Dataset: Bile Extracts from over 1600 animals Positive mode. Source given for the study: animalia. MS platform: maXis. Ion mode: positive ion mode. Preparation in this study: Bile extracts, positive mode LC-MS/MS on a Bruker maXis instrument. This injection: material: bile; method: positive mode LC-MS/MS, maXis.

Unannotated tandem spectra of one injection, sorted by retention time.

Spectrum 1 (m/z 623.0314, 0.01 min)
Major: 540.006 / 623.031 / 477.987 / 558.017 / 475.994 / 455.986 / 393.970
Minor: 415.973 / 413.976 / 331.954 / 541.008 / 351.958 / 289.946 / 353.958 / 457.980 / 269.941 / 291.938 / 290.930

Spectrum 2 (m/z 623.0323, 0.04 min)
Major: 540.006 / 623.031 / 477.991 / 558.018 / 455.988 / 475.996 / 393.969
Minor: 413.977 / 415.972 / 541.009 / 331.954 / 351.962 / 289.942 / 457.981 / 291.941 / 287.950 / 395.965 / 478.986

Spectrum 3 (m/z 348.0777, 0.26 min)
Major: 221.017 / 280.090
Minor: 104.106 / 222.020 / 198.973 / 281.096 / 223.024 / 105.113 / 146.983 / 176.989

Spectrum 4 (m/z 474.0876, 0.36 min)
Major: 221.020 / 280.088 / 104.106
Minor: 216.986 / 280.035 / 222.015 / 198.984 / 184.963 / 271.120 / 134.997 / 241.988 / 104.085 / 207.023 / 139.079 / 214.942 / 226.065 / 236.991 / 238.968

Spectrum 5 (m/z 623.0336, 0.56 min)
Major: 540.008 / 623.033 / 477.989 / 558.017 / 393.972 / 475.992 / 413.978
Minor: 455.989 / 415.974 / 541.008 / 331.955 / 351.963 / 289.943 / 457.987 / 290.927 / 329.956 / 559.027 / 395.966

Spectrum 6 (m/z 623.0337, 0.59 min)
Major: 540.007 / 623.033 / 477.988 / 558.017 / 475.994 / 393.969
Minor: 455.987 / 413.976 / 415.975 / 541.011 / 331.950 / 351.960 / 289.948 / 457.982 / 353.955 / 395.969 / 269.941 / 478.988

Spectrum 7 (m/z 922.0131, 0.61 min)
Major: 922.019
Minor: 280.086 / 104.107 / 221.015 / 104.084 / 789.883 / 565.980 / 790.005 / 791.013 / 421.236 / 644.021 / 448.023 / 104.065 / 677.973 / 175.016 / 696.628 / 240.061

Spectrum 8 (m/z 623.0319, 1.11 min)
Major: 540.006 / 623.032 / 477.989 / 558.018 / 475.993 / 393.973 / 455.987
Minor: 413.975 / 415.971 / 541.009 / 331.954 / 351.960 / 289.942 / 457.982 / 478.989 / 125.993 / 311.949 / 373.964

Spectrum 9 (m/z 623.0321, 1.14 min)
Major: 540.006 / 623.032 / 477.990 / 558.016 / 475.994 / 393.971
Minor: 455.989 / 413.976 / 415.973 / 541.006 / 331.954 / 351.960 / 289.943 / 457.984 / 353.958 / 290.930 / 291.937 / 395.966

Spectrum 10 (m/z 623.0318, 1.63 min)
Major: 540.006 / 623.031 / 477.990 / 558.016 / 393.970
Minor: 475.995 / 455.987 / 413.977 / 541.010 / 415.971 / 331.955 / 289.945 / 457.984 / 351.960 / 353.955 / 478.989 / 125.992 / 559.018

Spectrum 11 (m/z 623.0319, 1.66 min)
Major: 540.006 / 623.032 / 477.990 / 558.017 / 475.993 / 393.972 / 455.988
Minor: 413.976 / 415.972 / 331.953 / 541.007 / 351.960 / 457.983 / 289.946 / 353.957 / 287.944 / 333.948 / 290.924

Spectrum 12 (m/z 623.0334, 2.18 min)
Major: 540.006 / 623.032 / 477.991 / 558.016 / 393.971 / 475.994 / 455.986
Minor: 413.979 / 415.972 / 331.953 / 541.011 / 351.959 / 289.943 / 457.984 / 395.970 / 287.946 / 353.954 / 329.955

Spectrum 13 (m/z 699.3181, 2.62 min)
Major: 421.230 / 321.146 / 422.231
Minor: 221.048 / 146.985 / 301.067 / 322.135 / 423.232 / 421.115 / 363.894 / 259.112 / 275.030 / 556.100 / 203.044 / 412.124 / 369.030

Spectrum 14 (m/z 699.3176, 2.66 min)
Major: 421.232 / 321.145 / 422.230
Minor: 146.981 / 221.054 / 322.144 / 301.067 / 423.245 / 203.038 / 245.056 / 423.199 / 293.027 / 422.138 / 653.262 / 277.069 / 374.103

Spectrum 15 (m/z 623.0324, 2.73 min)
Major: 540.006 / 623.033 / 477.990 / 558.017 / 393.969 / 475.994
Minor: 455.985 / 413.976 / 415.971 / 541.008 / 331.953 / 351.962 / 457.985 / 289.943 / 291.939 / 290.928 / 353.956 / 478.982

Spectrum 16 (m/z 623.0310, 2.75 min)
Major: 540.005 / 623.031 / 477.989 / 558.019 / 475.996 / 393.971 / 455.985
Minor: 413.974 / 415.971 / 541.006 / 351.958 / 331.951 / 289.944 / 290.928 / 457.981 / 478.980 / 287.945 / 373.968

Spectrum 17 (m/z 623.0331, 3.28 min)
Major: 623.033 / 540.005 / 477.990 / 558.018 / 393.971 / 475.991 / 455.988
Minor: 413.973 / 541.010 / 415.970 / 331.950 / 351.958 / 289.945 / 353.954 / 457.982 / 333.948 / 287.948 / 329.957

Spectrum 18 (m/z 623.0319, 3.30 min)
Major: 540.006 / 623.032 / 477.990 / 558.017 / 393.971 / 475.993 / 455.987
Minor: 415.975 / 413.973 / 541.006 / 331.954 / 351.958 / 289.943 / 353.953 / 457.978 / 291.938 / 478.988 / 287.947

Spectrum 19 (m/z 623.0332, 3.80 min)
Major: 540.005 / 623.032 / 477.988 / 558.017 / 475.995 / 393.971 / 455.990
Minor: 413.978 / 415.972 / 541.009 / 331.955 / 351.962 / 289.946 / 457.980 / 353.955 / 373.965 / 125.991 / 329.955

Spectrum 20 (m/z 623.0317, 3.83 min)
Major: 540.006 / 623.033 / 477.989 / 558.017 / 393.970 / 455.990 / 475.994
Minor: 415.972 / 541.008 / 413.978 / 331.951 / 351.958 / 289.945 / 457.979 / 353.958 / 333.949 / 291.936 / 478.982

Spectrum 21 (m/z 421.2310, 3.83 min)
Major: 421.227 / 221.053 / 321.140 / 146.982 / 203.046
Minor: 322.158 / 161.095 / 222.055 / 163.109 / 141.086 / 204.042 / 129.073 / 241.181 / 161.123 / 165.017 / 225.145 / 247.094 / 419.223

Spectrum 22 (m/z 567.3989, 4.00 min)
Major: 567.400 / 104.108
Minor: 105.111 / 556.266 / 538.247 / 99.044 / 521.176 / 565.388 / 355.262 / 258.104 / 267.099 / 421.221 / 237.182 / 534.179 / 539.224 / 148.012 / 255.217 / 355.117

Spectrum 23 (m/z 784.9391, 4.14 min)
Major: 538.282 / 480.275 / 498.290 / 481.280 / 462.263 / 539.286
Minor: 520.271 / 516.292 / 355.263 / 499.296 / 463.271 / 540.283 / 482.278 / 148.004 / 337.252 / 126.022 / 184.070 / 517.300

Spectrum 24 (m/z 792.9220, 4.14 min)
Major: 480.279 / 538.282 / 462.267 / 481.276 / 126.022 / 539.283 / 498.290
Minor: 463.272 / 520.277 / 482.268 / 355.253 / 536.252 / 337.250 / 516.289 / 520.208 / 499.289 / 518.235 / 464.257

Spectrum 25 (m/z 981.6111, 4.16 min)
Major: 480.277 / 462.262 / 481.280 / 498.286
Minor: 126.021 / 337.252 / 463.269 / 355.263 / 412.282 / 430.293 / 482.274 / 516.295 / 499.297 / 428.278 / 464.289 / 446.288 / 410.265 / 335.235

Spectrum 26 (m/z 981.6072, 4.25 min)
Major: 464.283 / 450.265 / 465.286
Minor: 482.294 / 451.268 / 446.287 / 428.280 / 468.278 / 447.295 / 500.304 / 126.022 / 483.303 / 339.267 / 466.278 / 201.166 / 325.247 / 480.282 / 469.274

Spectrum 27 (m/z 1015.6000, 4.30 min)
Major: 462.267 / 480.277 / 463.271 / 498.287
Minor: 337.252 / 464.276 / 481.281 / 538.280 / 499.292 / 516.298 / 482.285 / 554.245 / 465.280 / 338.255 / 500.293 / 517.307 / 319.243 / 412.288

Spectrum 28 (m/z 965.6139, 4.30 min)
Major: 464.285 / 412.281 / 465.284 / 430.292 / 462.265 / 482.288
Minor: 428.273 / 337.248 / 446.292 / 413.287 / 466.283 / 410.267 / 480.277 / 431.289 / 126.019 / 335.231 / 339.266 / 447.295

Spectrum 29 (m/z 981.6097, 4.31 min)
Major: 462.266 / 480.276 / 463.269
Minor: 337.251 / 464.272 / 498.286 / 481.278 / 338.256 / 516.302 / 446.288 / 482.278 / 412.282 / 499.289 / 428.276 / 430.293 / 126.021 / 465.273 / 410.270

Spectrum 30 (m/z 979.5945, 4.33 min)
Major: 462.266 / 480.276 / 463.270 / 498.289
Minor: 337.253 / 481.281 / 516.296 / 464.271 / 486.283 / 446.289 / 499.292 / 338.255 / 208.065 / 482.282 / 538.276 / 319.242 / 517.295 / 465.276
